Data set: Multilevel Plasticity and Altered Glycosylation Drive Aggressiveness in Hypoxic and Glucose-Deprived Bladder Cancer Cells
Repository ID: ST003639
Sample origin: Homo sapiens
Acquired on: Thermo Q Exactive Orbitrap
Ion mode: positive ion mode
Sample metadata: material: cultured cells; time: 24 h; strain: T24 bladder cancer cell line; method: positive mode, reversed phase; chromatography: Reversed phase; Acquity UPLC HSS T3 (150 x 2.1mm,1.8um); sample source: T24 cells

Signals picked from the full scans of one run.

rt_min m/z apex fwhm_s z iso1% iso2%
1.78 77.999 1.2e5 280 - - -
1.80 113.960 1.2e5 36 - - -
1.80 111.010 9.1e4 346 - - -
1.80 99.513 7.3e4 35 - - -
1.80 232.928 6.9e4 77 - - -
1.80 204.138 6.7e4 23 - - -
1.80 132.537 6.4e4 17 - - -
1.80 224.927 5.5e4 19 - - -
1.80 537.166 5.0e4 14 - - -
1.82 246.936 8.8e4 62 - - -
1.82 149.030 5.9e4 16 - - -
1.82 176.960 5.6e4 9 - - -
1.84 128.144 1.9e5 8 - - -
1.84 172.997 8.7e4 94 - - -
1.84 258.886 7.8e4 66 - - -
1.84 115.968 6.7e4 8 - - -
1.84 124.076 6.6e4 77 - - -
1.84 156.138 5.8e4 10 - - -
1.86 110.522 2.4e5 12 - - -
1.86 182.992 7.4e4 12 - - -
1.91 239.149 1.5e5 6 - - -
1.91 462.146 8.5e4 120 - - -
1.91 98.516 7.8e4 14 - - -
1.91 116.002 5.2e4 14 - - -
1.93 709.933 2.5e5 6 - - -
1.93 621.443 2.5e5 8 - - -
1.93 621.318 2.5e5 6 - - -
1.93 709.790 2.1e5 8 - - -
1.93 248.901 1.9e5 164 - - -
1.93 325.920 6.6e4 14 - - -
1.93 168.124 6.4e4 48 - - -
1.95 710.219 2.5e5 6 - - -
1.95 621.192 2.2e5 6 2 67 -
1.95 621.568 1.8e5 9 - - -
1.95 218.984 9.0e4 104 - - -
1.95 207.985 5.7e4 14 - - -
1.97 113.970 1.2e5 32 - - -
1.97 113.932 1.2e5 9 - - -
1.97 131.086 7.7e4 108 - - -
1.97 171.102 7.2e4 36 - - -
1.99 214.040 1.5e5 83 - - -
1.99 150.951 8.7e4 56 - - -
1.99 226.180 7.8e4 10 - - -
1.99 592.933 7.7e4 5 - - -
1.99 190.979 5.1e4 13 - - -
2.01 91.028 2.5e5 53 - - -
2.01 149.096 2.3e5 176 - - -
2.01 706.080 1.1e5 8 - - -
2.01 149.953 7.4e4 81 - - -
2.01 135.102 7.2e4 32 - - -
2.01 138.077 6.6e4 14 - - -
2.03 121.101 2.5e5 231 - - -
2.03 109.023 2.2e5 17 - - -
2.03 90.009 2.1e5 19 - - -
2.03 300.201 1.3e5 9 - - -
2.03 155.003 9.4e4 81 - - -
2.03 179.072 6.0e4 12 - - -
2.06 260.924 1.9e5 101 - - -
2.06 113.960 1.4e5 21 - - -
2.06 148.112 1.2e5 27 - - -
2.06 206.117 9.6e4 26 - - -
2.08 136.016 1.8e5 35 - - -
2.08 113.970 6.8e4 14 - - -
2.08 156.984 6.5e4 12 - - -
2.10 114.961 9.8e4 272 - - -
2.10 160.987 8.6e4 167 - - -
2.10 241.083 7.3e4 8 - - -
2.12 180.102 2.7e5 5 - - -
2.12 344.228 1.7e5 6 - - -
2.12 98.516 9.1e4 20 - - -
2.12 218.951 6.7e4 13 - - -
2.12 151.097 6.2e4 9 - - -
2.12 141.127 5.4e4 6 - - -
2.14 109.023 2.4e5 6 - - -
2.14 127.047 7.3e4 24 - - -
2.16 165.051 5.6e4 13 - - -
2.18 144.024 2.5e5 198 - - -
2.18 125.060 2.1e5 339 - - -
2.18 109.065 2.1e5 208 - - -
2.18 136.038 1.4e5 11 - - -
2.18 113.997 1.3e5 8 - - -
2.18 113.977 1.2e5 25 - - -
2.18 149.060 6.1e4 11 - - -
2.18 105.034 5.8e4 14 - - -
2.20 150.128 1.7e5 114 - - -
2.20 137.096 1.6e5 293 - - -
2.20 223.154 1.0e5 8 - - -
2.20 107.073 9.1e4 15 - - -
2.20 129.054 5.5e4 9 - - -
2.20 171.005 5.1e4 9 - - -
2.23 193.065 1.9e5 187 - - -
2.23 130.977 1.4e5 211 - - -
2.23 144.175 9.6e4 15 - - -
2.23 178.946 8.7e4 157 - - -
2.23 181.159 7.0e4 14 - - -
2.23 108.001 6.0e4 19 - - -
2.23 130.043 5.9e4 25 - - -
2.23 281.095 5.1e4 9 - - -
2.23 179.072 4.8e4 14 - - -
2.25 123.081 2.9e5 91 - - -
